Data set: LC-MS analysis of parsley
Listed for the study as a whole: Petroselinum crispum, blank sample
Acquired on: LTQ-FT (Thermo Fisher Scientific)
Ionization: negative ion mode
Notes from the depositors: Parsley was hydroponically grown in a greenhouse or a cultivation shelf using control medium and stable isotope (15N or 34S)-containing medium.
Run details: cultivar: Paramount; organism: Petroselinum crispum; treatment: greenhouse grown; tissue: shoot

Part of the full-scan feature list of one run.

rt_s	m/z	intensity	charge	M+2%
2861	573.183	1.8e5	1	4
2863	695.146	1.9e5	1	5
2865	577.287	1.0e5	1	-
2867	563.141	3.3e5	-	-
2875	431.098	1.7e6	1	1
2875	863.204	3.2e5	1	12
2877	847.267	2.0e5	1	6
2877	735.214	1.5e5	1	9
2877	371.171	1.4e5	1	-
2880	591.306	1.1e5	1	-
2880	677.283	1.1e5	1	-
2882	523.183	1.1e5	1	-
2882	491.214	1.0e5	1	-
2883	467.214	3.3e5	1	-
2883	1081.247	1.9e5	1	16
2886	1065.311	1.7e5	1	-
2888	605.150	6.3e6	1	-
2888	651.156	1.2e6	1	5
2888	607.167	3.6e5	1	6
2888	1117.363	1.6e5	1	20
2891	976.222	1.1e5	1	-
2893	650.144	1.7e6	-	-
2899	975.720	3.0e5	1	-
2901	1299.283	1.0e7	1	24
2901	1299.629	1.0e5	1	-
2907	1301.234	9.7e4	1	-
2917	1121.301	1.6e5	1	20
2919	1299.790	1.3e6	1	-
2921	974.214	1.4e6	2	-
2923	649.140	7.7e6	1	4
2925	1179.343	1.1e5	1	22
2927	529.193	1.9e5	1	-
2927	1065.311	1.7e5	1	14
2930	989.221	4.1e5	2	-
2930	1314.294	2.7e5	2	-
2934	1329.297	2.5e6	1	23
2934	1329.802	3.8e5	1	7
2934	1004.227	3.3e5	2	-
2936	1344.307	3.2e5	2	-
2941	1359.304	4.6e6	1	-
2941	1095.321	3.8e5	1	16
2941	1359.813	2.6e5	1	-
2943	635.161	2.8e6	1	4
2945	625.308	4.5e5	1	4
2954	1019.232	2.1e5	2	-
2956	679.150	7.4e6	1	5
2958	1361.314	1.3e6	1	-
2958	1359.243	2.8e5	1	13
2964	384.138	1.1e5	1	-
2964	1363.323	1.1e5	-	-
2967	681.167	4.3e5	1	8
2967	637.177	1.4e5	1	-
2968	1107.283	1.6e6	1	19
2970	383.135	9.2e5	1	2
2970	855.257	8.4e5	1	10
2970	677.282	7.3e5	1	6
2970	1105.415	2.2e5	1	22
2970	1357.440	1.4e5	1	39
2972	1077.275	1.6e5	1	21
2977	491.214	1.1e5	1	-
2988	1415.300	4.0e5	1	31
2992	587.141	1.7e5	1	6
2992	1163.276	1.7e5	1	20
2994	735.140	9.2e6	1	6
2994	647.161	2.0e6	1	5
2994	1471.290	2.7e5	1	29
2994	1103.216	2.2e5	2	-
2994	1385.292	1.8e5	1	31
2994	1060.217	1.3e5	2	-
2997	565.214	1.6e5	1	-
3001	511.146	1.5e5	1	-
3003	663.193	3.7e5	1	6
3004	635.256	1.2e5	1	9
3004	709.199	1.1e5	1	7
3006	649.141	1.2e6	1	5
3008	821.214	1.7e5	1	9
3010	605.151	6.7e5	1	5
3012	1097.372	1.5e5	1	16
3014	493.229	6.1e5	1	2
3014	491.214	1.1e5	1	12
3016	447.224	4.0e5	1	2
3018	467.214	2.1e5	1	-
3020	711.307	6.7e5	1	5
3020	667.318	1.3e5	1	8
3022	691.151	2.6e5	1	7
3032	1167.249	2.4e5	-	-
3034	935.283	1.3e5	1	15
3036	269.046	1.3e6	1	1
3038	1035.201	6.5e6	1	15
3038	473.109	1.1e6	1	2
3038	1283.260	1.6e5	1	23
3038	776.152	1.5e5	2	-
3038	1294.260	1.2e5	2	-
3040	517.099	7.9e5	-	-
3040	1253.249	2.4e5	1	28
3040	563.105	1.0e5	1	-
3042	765.151	6.2e5	1	8
3042	1168.252	1.4e5	-	-
3044	1197.259	1.6e5	1	21
3050	965.329	2.0e5	1	16
